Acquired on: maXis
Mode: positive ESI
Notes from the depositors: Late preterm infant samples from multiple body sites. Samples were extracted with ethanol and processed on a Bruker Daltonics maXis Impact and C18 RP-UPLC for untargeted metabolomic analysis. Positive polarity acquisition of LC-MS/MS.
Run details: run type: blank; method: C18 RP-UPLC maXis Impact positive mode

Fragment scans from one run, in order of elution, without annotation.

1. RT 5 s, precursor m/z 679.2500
337.1040 (518), 338.1064 (124), 365.1355 (999), 366.1373 (215), 367.1410 (28), 391.0831 (20)

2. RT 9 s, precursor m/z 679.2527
337.1046 (546), 338.1061 (108), 365.1359 (999), 366.1393 (252), 367.1441 (38)

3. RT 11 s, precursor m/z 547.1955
233.0776 (143), 337.1037 (999), 338.1081 (187), 339.1119 (33)

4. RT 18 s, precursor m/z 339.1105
105.0330 (222), 163.0755 (134), 215.0223 (43), 337.1038 (999), 339.1108 (53)

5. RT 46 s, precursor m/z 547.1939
233.0776 (143), 337.0502 (22), 337.1045 (999), 338.1071 (186), 339.1085 (32)

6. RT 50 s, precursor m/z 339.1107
105.0327 (280), 163.0755 (159), 215.0210 (40), 337.1037 (999), 339.1066 (63)

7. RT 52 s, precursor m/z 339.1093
105.0337 (471), 163.0758 (308), 197.0134 (60), 215.0219 (145), 337.1036 (999), 339.1128 (47)

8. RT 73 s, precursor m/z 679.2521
337.1043 (448), 338.1065 (100), 365.1354 (999), 366.1393 (200), 367.1382 (35)

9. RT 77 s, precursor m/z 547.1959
233.0776 (148), 234.0821 (24), 337.1043 (999), 338.1072 (259), 339.1071 (24)

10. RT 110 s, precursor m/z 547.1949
233.0770 (141), 337.1046 (999), 338.1094 (135), 339.1078 (25)

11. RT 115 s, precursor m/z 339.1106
105.0336 (198), 163.0752 (169), 197.0110 (45), 337.1052 (999)

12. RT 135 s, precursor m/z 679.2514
337.1041 (431), 338.1078 (106), 365.1357 (999), 366.1385 (208), 367.1406 (33)

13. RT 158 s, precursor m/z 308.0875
65.0403 (28), 92.0475 (55), 93.0339 (124), 95.0610 (73), 96.0685 (125), 97.0704 (23), 108.0449 (124), 110.0599 (24), 120.0444 (552), 121.0494 (34), 122.0717 (119), 123.0791 (657), 124.0867 (999), 125.0881 (94), 136.0392 (262), 137.0404 (26), 138.0560 (69), 148.0506 (470), 149.0525 (40), 184.0060 (571), 185.0083 (62), 186.0041 (24), 186.0325 (149), 204.0431 (744), 205.0463 (67), 206.0392 (47), 212.1062 (35), 213.1115 (115), 214.0950 (29), 241.1078 (604), 242.1091 (83), 308.0883 (180)

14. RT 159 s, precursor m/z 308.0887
65.0385 (38), 92.0496 (64), 93.0336 (179), 93.0587 (20), 95.0608 (83), 96.0689 (120), 97.0728 (24), 105.0334 (42), 107.0592 (44), 108.0444 (165), 120.0440 (488), 121.0480 (72), 122.0718 (135), 123.0786 (726), 124.0860 (999), 125.0673 (27), 125.0893 (97), 136.0404 (215), 138.0531 (42), 148.0501 (483), 149.0540 (57), 184.0058 (505), 185.0086 (67), 186.0325 (144), 204.0432 (776), 205.0452 (41), 212.1057 (24), 213.1127 (203), 214.1003 (39), 241.1081 (488), 242.1107 (81), 308.0893 (146)

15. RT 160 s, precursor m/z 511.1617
226.0292 (25), 233.0780 (999), 234.0799 (166), 235.0841 (30), 279.0909 (35), 301.0727 (652), 302.0739 (76), 303.0672 (44), 371.0704 (58)

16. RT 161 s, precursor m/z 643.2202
149.0581 (109), 243.0973 (21), 301.0738 (85), 337.0967 (44), 338.1104 (21), 365.1360 (999), 366.1392 (215), 367.1445 (33), 371.0623 (35), 613.1375 (28)

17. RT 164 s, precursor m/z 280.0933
65.0400 (35), 80.0503 (31), 92.0491 (302), 93.0537 (21), 95.0603 (73), 105.0335 (61), 107.0604 (45), 108.0443 (491), 109.0466 (52), 110.0580 (38), 120.0542 (22), 122.0713 (69), 123.0798 (20), 124.0867 (999), 125.0709 (40), 125.0888 (59), 156.0114 (448), 157.0130 (54), 174.1062 (20), 186.0327 (111), 187.0359 (27), 197.0124 (54), 204.0431 (646), 205.0461 (60), 206.0366 (34), 213.1135 (147), 214.1103 (21), 215.0222 (54), 280.0961 (27)

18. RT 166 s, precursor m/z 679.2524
337.1048 (522), 338.1071 (130), 365.1355 (999), 366.1393 (265), 367.1394 (38)

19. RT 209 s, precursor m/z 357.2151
81.0698 (66), 84.0814 (41), 95.0870 (45), 99.0449 (189), 100.0501 (52), 102.0917 (128), 105.0332 (323), 115.0395 (207), 123.1167 (324), 128.1070 (36), 143.0936 (339), 144.0661 (54), 145.0500 (235), 149.0586 (39), 156.1010 (44), 159.0655 (412), 160.0688 (34), 163.0731 (372), 176.0922 (75), 179.0023 (37), 197.0125 (36), 202.1072 (600), 203.1068 (62), 215.0252 (36), 216.1233 (999), 217.1252 (104), 227.1371 (34), 242.1387 (85), 245.1517 (64), 250.1538 (52), 267.0545 (38), 324.2186 (64), 355.2810 (133)

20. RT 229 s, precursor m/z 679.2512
337.1045 (460), 338.1065 (102), 365.1358 (999), 366.1398 (217), 367.1447 (29)

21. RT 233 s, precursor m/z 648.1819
149.0591 (24), 333.0621 (512), 334.0647 (85), 335.0603 (53), 337.1045 (999), 338.1077 (162)

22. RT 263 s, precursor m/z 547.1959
233.0784 (159), 234.0828 (30), 337.1039 (999), 338.1079 (203), 339.1108 (39), 407.0582 (22)

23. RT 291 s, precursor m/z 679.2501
337.1046 (533), 338.1086 (130), 339.1092 (21), 365.1359 (999), 366.1384 (227), 367.1420 (30)

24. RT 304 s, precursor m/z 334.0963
105.0338 (276), 106.0355 (26), 149.0596 (999), 150.0620 (107), 197.0129 (37), 215.0215 (40)

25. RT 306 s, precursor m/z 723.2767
337.1027 (122), 338.1111 (25), 409.1622 (999), 410.1648 (228), 411.1699 (38)

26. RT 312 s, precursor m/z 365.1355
105.0342 (53), 179.0014 (108), 197.0103 (83), 215.0208 (92), 267.0555 (95), 285.0626 (59), 365.1361 (999)

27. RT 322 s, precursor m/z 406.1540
69.0358 (42), 79.0545 (22), 83.0486 (47), 85.0290 (53), 91.0551 (37), 93.0698 (169), 98.9754 (27), 99.0447 (26), 103.0542 (36), 105.0699 (999), 106.0731 (106), 111.0442 (68), 119.0484 (36), 121.0646 (655), 122.0677 (75), 124.9898 (23), 129.0555 (74), 143.0002 (42), 144.0276 (21), 147.0679 (45), 147.0790 (55), 149.0585 (28), 153.0300 (63), 161.0115 (43), 162.0408 (32), 166.0386 (43), 171.0499 (30), 175.0426 (42), 177.0039 (24), 185.0103 (42), 203.0215 (50), 215.0227 (25), 221.0300 (24), 226.0698 (37), 257.0362 (21), 286.0936 (23)

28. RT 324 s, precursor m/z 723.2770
337.1034 (211), 338.1052 (43), 409.1620 (999), 410.1655 (249), 411.1685 (44)

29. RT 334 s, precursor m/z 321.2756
179.0015 (82), 209.1167 (52), 209.1507 (999), 210.1530 (116), 215.0214 (124), 321.2755 (105)

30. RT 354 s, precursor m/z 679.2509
337.1048 (497), 338.1060 (105), 365.0572 (24), 365.1362 (999), 366.1396 (228), 367.1444 (50)

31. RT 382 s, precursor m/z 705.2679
337.1050 (135), 338.1071 (34), 365.1350 (100), 391.1516 (999), 392.1562 (211), 393.1569 (25), 407.0585 (86), 409.0503 (23), 683.2571 (33)

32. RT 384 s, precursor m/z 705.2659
285.0593 (51), 337.1044 (236), 338.1044 (42), 365.1346 (323), 366.1397 (63), 389.0456 (56), 391.0951 (57), 391.1501 (999), 392.1542 (251), 393.1548 (54), 407.0557 (243), 408.0601 (76), 409.0571 (88), 665.2450 (31), 683.2598 (79)

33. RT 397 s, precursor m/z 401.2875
105.0357 (25), 149.0587 (64), 150.0657 (16), 160.9928 (27), 163.0754 (18), 179.0015 (43), 197.0097 (79), 198.0159 (19), 215.0226 (112), 267.0570 (27), 285.0620 (38), 399.0707 (46), 399.3082 (66), 401.2875 (999)

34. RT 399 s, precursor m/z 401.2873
105.0322 (92), 149.0590 (267), 160.9929 (66), 179.0018 (132), 197.0097 (132), 215.0222 (351), 267.0564 (79), 285.0664 (70), 399.3076 (267), 401.2878 (999)

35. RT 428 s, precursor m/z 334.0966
105.0331 (323), 106.0371 (47), 149.0593 (999), 150.0635 (85), 178.9993 (51), 197.0121 (106), 215.0217 (115), 285.0656 (25)

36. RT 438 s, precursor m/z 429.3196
105.0328 (86), 149.0591 (115), 179.0010 (54), 197.0116 (91), 215.0229 (135), 267.0570 (43), 285.0673 (33), 407.0550 (68), 429.3195 (999)

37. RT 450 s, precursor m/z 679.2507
184.0731 (24), 337.1050 (454), 338.1066 (112), 365.1356 (999), 366.1384 (198), 367.1440 (25)

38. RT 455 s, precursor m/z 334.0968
105.0341 (284), 106.0377 (28), 149.0598 (999), 150.0640 (138), 179.0028 (32), 197.0128 (60), 215.0225 (108), 240.2741 (30), 267.0514 (31)

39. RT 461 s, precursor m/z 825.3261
337.1037 (137), 338.1077 (25), 511.2097 (999), 512.2121 (322), 513.2162 (62)

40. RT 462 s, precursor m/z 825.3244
337.1034 (155), 511.2083 (999), 512.2114 (369), 513.2150 (53)
